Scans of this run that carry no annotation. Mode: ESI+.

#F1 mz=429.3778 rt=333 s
ABUNDANT (>40%): 116.068	370.293 | LESS ABUNDANT (10-40%): 158.958	236.152	210.918	158.080	265.140	279.112	371.298	144.071	303.156	117.067	185.154	165.093	309.201	109.097	221.075	254.262	158.051	114.052	245.155	280.947

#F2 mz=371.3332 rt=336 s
ABUNDANT (>40%): 268.263 | LESS ABUNDANT (10-40%): 269.264	270.263	339.052	354.191	253.112 | LOW ABUNDANCE (<10%): 160.007	142.967	245.146	173.124	268.086	180.884	141.072	173.095	173.043	200.067	140.006	159.009	183.995	234.937	324.151	325.169

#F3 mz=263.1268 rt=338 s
ABUNDANT (>40%): 131.002	261.130	156.033 | LESS ABUNDANT (10-40%): 112.989	147.029	191.023	158.997	149.011	197.007	149.097	124.989	97.030	159.119	203.135	239.101	135.083	157.067	103.025	135.116	105.071	179.021	93.073

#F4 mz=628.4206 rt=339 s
ABUNDANT (>40%): 610.388 | LESS ABUNDANT (10-40%): 507.334	508.332	611.404	404.733	570.142	593.383	591.422	203.175	490.841	336.148	194.124	592.417	445.089	546.098	468.129	626.369	357.205	413.848	373.255	592.378	104.070

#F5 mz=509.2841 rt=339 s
ABUNDANT (>40%): 184.073	320.702	161.093	347.224	240.158	371.948	115.083	407.162	439.184	109.097	119.099	150.129	153.052	155.053	123.122	369.186	220.931	357.167	497.375	337.178	489.246	241.204

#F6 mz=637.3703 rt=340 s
ABUNDANT (>40%): 365.106 | LESS ABUNDANT (10-40%): 437.201	366.107 | LOW ABUNDANCE (<10%): 313.152	454.222	158.961	100.109	325.926	355.278	506.135	577.665	368.101	226.954	460.342	287.126	343.183	402.282	488.216	115.042	392.073	590.976	597.151

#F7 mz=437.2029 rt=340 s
ABUNDANT (>40%): 109.103	401.711	266.192	346.165	248.225	276.942	101.007	231.049	258.920	271.800	188.924	215.171	418.122	423.171	317.172	137.094	230.085	173.981	177.090	227.142	148.124	371.139

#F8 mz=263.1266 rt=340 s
ABUNDANT (>40%): 261.132 | LESS ABUNDANT (10-40%): 188.047	170.926	94.074	261.086	227.013	191.011	222.184	167.022	177.005	203.097	216.083	134.991	172.925	156.031	259.051	193.052	201.008	143.000	131.002	110.020	148.068

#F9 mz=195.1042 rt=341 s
ABUNDANT (>40%): 121.028 | LESS ABUNDANT (10-40%): 170.097	149.058	95.052	189.050	156.972	134.942	122.034	93.033 | LOW ABUNDANCE (<10%): 130.995	110.926

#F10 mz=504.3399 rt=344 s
ABUNDANT (>40%): 433.311	432.306	151.114 | LESS ABUNDANT (10-40%): 365.163	239.129	425.053	233.187	432.357	460.355	263.123	342.926	435.286	217.190	215.133	152.067	289.167	135.086	462.301	175.033	313.110	460.297	461.306

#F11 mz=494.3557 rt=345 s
ABUNDANT (>40%): 184.073 | LESS ABUNDANT (10-40%): 236.145	476.311	476.344	333.231	111.083	316.042	106.075	312.254	371.687	288.162	379.226	192.135	364.140	97.035	423.187	173.079	232.166	177.994	221.090	374.154	394.895

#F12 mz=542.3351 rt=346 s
ABUNDANT (>40%): 184.073 | LESS ABUNDANT (10-40%): 481.232	278.205	104.109	297.081	462.213	451.312	109.106	293.876	292.901	506.846	158.958	243.168	121.099	205.088	416.451	311.259	200.235	261.038	262.929	261.173	480.485

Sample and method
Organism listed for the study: Scleractinia
Acquired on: maXis
Study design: Scrapings from autonomous reef monitoring structures (ARMS) deployed around Papua New Guinea along a known pH gradient were profiled by LC-MS. The study aims to relate the metabolomes of the reef communities to the pH gradient.
Preparation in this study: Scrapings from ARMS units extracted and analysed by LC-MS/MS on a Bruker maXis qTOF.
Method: maXis qTOF LC-MS
Material: ARMS unit scrapings
Setting: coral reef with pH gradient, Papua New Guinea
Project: Papua New Guinea pH gradient ARMS
Accession: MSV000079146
